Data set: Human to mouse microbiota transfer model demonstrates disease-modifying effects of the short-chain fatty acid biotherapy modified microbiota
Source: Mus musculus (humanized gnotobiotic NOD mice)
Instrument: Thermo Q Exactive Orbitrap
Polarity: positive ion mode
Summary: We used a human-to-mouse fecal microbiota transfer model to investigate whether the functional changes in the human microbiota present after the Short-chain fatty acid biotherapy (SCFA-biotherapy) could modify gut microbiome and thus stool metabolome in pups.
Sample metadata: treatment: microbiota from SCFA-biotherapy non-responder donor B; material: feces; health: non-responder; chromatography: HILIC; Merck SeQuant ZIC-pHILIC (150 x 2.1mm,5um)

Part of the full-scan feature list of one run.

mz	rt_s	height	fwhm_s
205.083	922	2.2e6	34
118.078	923	5.1e6	15
118.094	923	3.6e6	18
118.052	923	1.7e6	13
133.061	923	1.4e6	15
230.103	923	1.4e6	17
104.078	923	1.1e6	5
275.136	924	3.9e6	24
289.151	924	2.9e6	15
104.063	924	1.3e6	12
139.069	924	1.2e6	13
379.171	924	1.2e6	23
331.150	925	4.3e6	27
266.171	925	3.5e6	4
118.074	925	3.1e6	10
104.082	925	2.1e6	6
118.120	925	1.7e6	15
344.255	925	1.1e6	17
266.093	925	3.9e6	17
232.046	925	3.5e6	13
570.423	925	1.3e6	14
373.160	926	4.2e6	20
118.070	926	4.2e6	5
310.177	926	2.4e6	29
325.043	926	2.3e6	15
374.145	926	1.8e6	15
295.114	926	1.3e6	20
279.135	926	1.3e6	22
346.170	926	1.2e6	20
418.195	926	1.2e6	7
502.214	926	1.2e6	12
203.114	927	4.3e6	15
319.126	927	2.0e6	19
362.144	927	1.8e6	15
460.157	927	1.6e6	19
233.125	927	1.3e6	15
247.166	927	1.2e6	8
269.132	927	1.2e6	18
245.186	927	1.2e6	15
126.022	928	6.0e6	16
